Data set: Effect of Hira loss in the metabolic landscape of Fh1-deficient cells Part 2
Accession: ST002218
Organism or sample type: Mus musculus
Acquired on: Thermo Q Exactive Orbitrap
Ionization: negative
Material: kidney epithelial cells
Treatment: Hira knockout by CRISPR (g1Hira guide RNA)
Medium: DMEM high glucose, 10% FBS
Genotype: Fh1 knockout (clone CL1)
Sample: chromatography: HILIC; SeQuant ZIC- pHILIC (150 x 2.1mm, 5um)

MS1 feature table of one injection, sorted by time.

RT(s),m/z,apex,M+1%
202,202.072,9.5e4,-
203,84.951,1.5e5,-
204,82.954,4.4e5,-
204,74.025,1.4e5,-
206,317.079,2.3e5,-
206,196.029,1.7e5,-
206,128.041,1.3e5,-
206,219.167,1.2e5,-
207,206.047,2.7e5,-
208,89.027,9.2e5,-
208,71.014,1.4e5,-
208,199.072,1.3e5,-
208,190.010,1.1e5,-
209,73.030,7.3e5,-
209,89.032,3.5e5,-
209,74.991,2.1e5,-
211,116.035,2.6e5,-
212,221.012,1.1e6,-
213,71.014,1.9e5,-
213,115.021,1.1e5,-
213,239.112,9.4e4,-
214,302.001,2.4e5,-
214,180.067,1.5e5,-
214,120.046,1.5e5,-
214,298.141,1.1e5,-
216,288.987,2.9e5,-
216,338.038,2.9e5,-
216,533.231,2.8e5,-
216,149.987,1.8e5,-
216,260.129,1.1e5,-
217,235.073,4.8e5,10
217,307.167,1.8e5,-
217,128.029,1.8e5,-
217,269.103,1.7e5,-
217,248.054,1.4e5,-
217,260.060,1.3e5,-
217,164.097,1.2e5,-
217,262.145,1.1e5,-
217,174.056,1.0e5,-
217,243.088,9.5e4,-
218,89.016,8.8e5,-
218,89.033,8.6e5,-
218,89.028,7.6e5,-
218,315.097,5.7e5,-
218,89.030,5.1e5,-
218,353.116,3.4e5,15
218,373.199,2.6e5,-
218,148.062,2.1e5,-
218,184.061,2.0e5,-
218,386.183,1.9e5,-
218,294.180,1.6e5,-
218,115.921,1.4e5,-
218,292.141,1.3e5,-
218,346.151,1.3e5,-
218,391.126,1.2e5,-
218,218.086,1.2e5,-
218,176.056,1.2e5,-
218,330.131,1.1e5,-
218,461.161,1.1e5,-
219,222.044,4.5e5,-
219,173.093,3.9e5,-
219,89.014,3.2e5,-
219,329.151,2.9e5,17
219,89.047,2.8e5,-
219,128.030,2.5e5,-
219,226.109,2.4e5,-
219,128.040,2.3e5,-
219,381.204,2.3e5,-
219,562.221,2.1e5,-
219,139.007,1.7e5,-
219,244.119,1.4e5,-
219,586.248,1.3e5,-
219,526.185,1.2e5,-
219,342.135,1.0e5,-
221,351.133,1.2e6,22
221,170.997,1.2e6,-
221,233.084,8.1e5,15
221,375.160,7.7e5,18
221,96.970,6.7e5,-
221,187.073,5.0e5,-
221,165.069,3.5e5,-
221,204.064,3.4e5,-
221,188.093,2.9e5,-
221,366.167,2.8e5,-
221,116.929,1.8e5,-
221,129.032,1.8e5,-
221,93.019,1.7e5,-
221,207.078,1.6e5,-
221,538.194,1.6e5,-
221,135.082,1.4e5,-
221,328.156,1.4e5,-
221,313.141,1.4e5,-
221,80.917,1.4e5,-
221,249.050,1.3e5,-
221,201.077,1.3e5,-
221,284.031,1.3e5,-
221,128.050,1.1e5,-
221,89.006,9.9e4,-
222,408.142,1.1e6,26
222,164.065,6.4e5,-
222,89.017,3.6e5,-
222,229.083,3.6e5,-
222,164.093,3.0e5,-
222,189.058,2.5e5,-
222,230.115,2.5e5,-
222,164.048,2.3e5,-
222,239.040,2.2e5,-
222,279.039,2.0e5,-
222,192.067,1.9e5,-
222,232.088,1.9e5,-
222,164.052,1.7e5,-
222,265.148,1.7e5,-
222,343.073,1.5e5,-
222,534.234,1.3e5,-
222,128.019,1.1e5,-
222,502.158,1.1e5,-
222,303.145,9.8e4,-
222,189.077,9.6e4,-
223,306.058,6.0e5,-
223,243.062,5.4e5,-
223,257.078,3.4e5,-
223,201.088,1.7e5,-
223,324.987,1.5e5,-
223,279.126,1.4e5,-
223,310.130,1.3e5,-
223,137.025,1.3e5,-
223,378.123,1.2e5,-
223,413.168,9.7e4,-
224,140.072,3.8e5,-
224,410.158,2.3e5,-
224,204.088,2.0e5,-
224,300.145,1.2e5,-
224,340.127,1.0e5,-
226,342.087,2.1e5,-
226,199.098,1.0e5,-
226,320.123,9.2e4,-
227,374.121,3.7e5,25
227,206.047,1.9e5,-
227,245.078,1.9e5,-
227,227.093,1.3e5,-
227,169.066,1.1e5,-
227,215.093,9.7e4,-
228,91.040,1.1e6,-
228,156.963,3.1e5,-
228,128.021,1.3e5,-
228,550.212,9.4e4,-
229,317.079,2.4e5,-
229,377.143,1.9e5,-
231,279.060,4.1e5,11
232,94.981,1.2e6,-
232,146.966,2.9e5,-
232,328.046,1.6e5,-
232,190.010,1.5e5,-
232,308.074,1.4e5,-
233,90.028,5.7e5,-
233,490.149,9.8e4,-
235,119.035,2.1e5,-
237,251.032,1.4e5,-
237,356.172,9.4e4,-
238,219.167,1.1e5,-
240,444.199,2.9e5,20
240,484.165,1.8e5,17
241,226.084,2.0e5,-
241,443.032,1.5e5,-
241,281.099,1.4e5,-
241,235.039,1.2e5,-
241,654.120,1.2e5,-
241,222.765,9.7e4,-
241,231.944,9.5e4,-
242,467.184,6.0e5,28
242,358.054,2.1e5,-
242,124.984,1.7e5,-
242,569.142,1.7e5,-
242,528.009,9.5e4,-
243,530.180,1.0e6,29
243,300.120,3.9e5,-
243,209.949,1.7e5,-
243,128.020,1.2e5,-
243,235.954,1.2e5,-
247,236.060,2.1e5,-
247,424.102,1.5e5,-
247,449.178,1.2e5,-
248,129.032,4.0e5,-
248,247.094,3.4e5,8
248,364.038,1.4e5,-
250,280.079,1.1e6,13
250,575.126,1.6e5,-
250,152.002,9.2e4,-
251,138.020,9.3e5,-
251,130.091,5.2e5,-
251,115.040,4.5e5,-
251,128.046,1.8e5,-
251,239.988,1.7e5,-
251,130.099,1.2e5,-
252,191.031,6.0e5,-
252,130.102,3.1e5,-
252,219.186,1.2e5,-
252,199.072,9.5e4,-
253,213.013,6.8e5,-
253,158.082,3.0e5,-
253,280.063,3.0e5,-
253,103.015,1.4e5,-
253,194.082,1.0e5,-
255,96.970,5.7e5,-
255,177.034,3.4e5,-
255,147.030,1.4e5,-
255,297.009,1.0e5,-
256,490.148,4.8e5,-
256,430.085,4.0e5,-
256,131.084,3.7e5,-
256,302.001,1.7e5,-
256,93.019,1.5e5,-
256,299.007,1.4e5,-
256,143.046,1.0e5,-
257,126.905,2.3e5,-
257,550.211,2.0e5,-
257,112.023,1.7e5,-
257,191.129,1.5e5,-
257,130.077,1.4e5,-
257,100.041,1.4e5,-
257,581.110,1.3e5,-
257,82.030,1.2e5,-
258,176.056,1.1e6,-
258,366.168,4.1e5,24
258,227.961,3.2e5,-
258,460.194,2.1e5,-
258,130.072,2.1e5,-
258,368.108,2.1e5,-
258,482.176,1.6e5,-
258,265.148,1.3e5,-
258,342.135,1.0e5,-
258,202.108,9.8e4,-
258,244.119,9.2e4,-
260,491.152,1.4e5,-
260,701.236,1.2e5,-
260,331.152,1.1e5,-
260,131.071,1.1e5,-
260,244.171,1.0e5,-
260,271.130,9.3e4,-
261,129.032,7.3e5,-
261,160.062,2.3e5,-
261,218.103,2.3e5,-
261,226.012,1.7e5,-
261,633.201,9.8e4,-
262,128.039,1.1e6,-
262,533.231,2.0e5,-
262,641.173,1.9e5,-
262,128.055,1.8e5,-
262,294.120,1.6e5,-
262,247.994,1.6e5,-
262,373.100,9.3e4,-
263,128.031,7.7e5,-
263,128.077,2.1e5,-
263,221.150,1.0e5,-
263,428.171,9.2e4,-
265,141.056,9.2e4,-
266,94.981,9.4e5,-
266,140.986,1.8e5,-
266,343.126,1.3e5,-
267,150.017,5.5e5,-
267,165.077,1.8e5,-
268,138.020,9.5e5,-
268,301.042,1.5e5,-
268,219.187,1.4e5,-
270,73.030,6.9e5,8
270,189.088,2.5e5,-
270,297.071,2.5e5,-
270,317.079,2.4e5,8
270,71.014,1.9e5,-
270,275.089,1.1e5,-
270,215.104,1.0e5,-
271,149.097,1.3e5,-
271,128.072,1.2e5,-
272,87.009,4.6e5,-
272,195.044,1.5e5,-
272,219.164,1.3e5,-
272,83.025,1.3e5,-
272,190.010,1.1e5,-
274,208.029,1.1e6,8
274,178.072,5.1e5,11
274,253.050,2.1e5,-
274,130.072,1.7e5,-
274,205.160,1.6e5,-
274,116.007,1.3e5,-
275,116.072,4.6e5,-
275,144.030,4.5e5,-
275,146.040,1.4e5,-
276,94.981,1.1e6,-
276,112.052,5.3e5,-
276,71.014,2.0e5,-
276,130.048,9.5e4,-
277,130.083,3.4e5,-
277,132.092,3.1e5,-
277,126.020,2.2e5,-
277,130.127,1.3e5,-
279,98.025,1.1e6,5
279,102.064,5.3e5,-
279,115.040,4.5e5,-
279,131.084,2.9e5,-
279,130.102,2.2e5,-
279,130.069,1.3e5,-
279,131.093,1.3e5,-
279,130.046,1.1e5,-
279,328.156,1.0e5,-
279,170.080,9.6e4,-
280,138.020,8.7e5,-
280,250.037,1.7e5,-
280,139.051,1.3e5,-
280,130.099,1.3e5,-
280,219.184,1.2e5,-
280,84.046,1.1e5,-
280,119.071,1.1e5,-
281,130.082,4.6e5,-
281,293.099,1.9e5,-
281,168.028,1.1e5,-
282,73.030,6.9e5,-
282,104.035,3.2e5,-
282,185.057,1.2e5,-
284,94.981,1.1e6,-
284,206.047,2.6e5,-
284,117.056,1.5e5,-
284,130.074,1.4e5,-
284,209.042,9.3e4,-
284,137.024,9.3e4,-
284,264.161,9.2e4,-
285,74.025,4.1e5,-
285,147.043,9.2e4,-
286,357.134,1.7e5,-
286,315.081,9.5e4,-
286,355.098,9.2e4,-
287,267.074,2.9e5,17
287,148.049,2.6e5,-
287,384.178,1.2e5,-
287,283.069,1.2e5,-
287,148.037,1.0e5,-
289,73.030,6.6e5,-
289,87.009,4.4e5,-
289,232.026,1.1e5,-
289,339.087,1.0e5,-
289,350.121,9.7e4,-
291,115.921,1.5e5,-
291,122.976,1.5e5,-
291,268.003,1.1e5,-
291,127.051,9.5e4,-
292,124.991,9.6e5,-
292,337.088,3.4e5,15
292,188.036,3.0e5,-
292,148.050,2.9e5,-
292,121.051,2.7e5,-
292,156.067,2.3e5,-
292,377.143,2.2e5,-
292,231.023,1.9e5,-
292,359.070,1.2e5,-
292,149.042,1.1e5,-
292,227.093,1.1e5,-
292,148.025,9.8e4,-
292,207.045,9.5e4,-
294,322.009,5.4e5,-
294,173.057,3.9e5,-
294,204.071,1.4e5,-
294,294.180,1.3e5,-
294,340.132,1.3e5,-
294,148.062,9.9e4,-
295,319.077,1.2e6,11
295,189.040,1.1e6,8
295,238.109,4.2e5,-
295,100.041,3.5e5,-
295,109.041,1.1e5,-
295,490.110,1.0e5,-
296,359.132,5.1e5,15
296,297.095,3.0e5,18
296,233.021,1.8e5,-
296,164.039,1.4e5,-
296,530.165,1.1e5,-
297,404.189,1.1e6,28
297,149.043,2.7e5,-
297,261.055,1.4e5,-
297,244.094,1.0e5,-
299,219.099,5.1e5,-
299,310.130,1.3e5,-
299,467.184,1.2e5,-
300,121.051,7.4e5,-
300,189.077,9.2e4,-
304,369.134,2.9e5,17
304,176.056,1.8e5,-
305,374.116,2.1e5,-
305,122.033,1.2e5,-
306,138.020,9.2e5,-
306,102.064,4.9e5,-
306,87.009,4.6e5,-
306,444.199,1.1e5,-
307,96.970,5.9e5,-
309,173.082,1.8e5,-
309,170.082,1.3e5,-
310,121.030,1.2e6,-
311,244.119,9.9e4,-
312,170.997,1.2e6,-
312,625.259,2.6e5,35
312,866.317,1.3e5,-
312,288.061,1.3e5,-
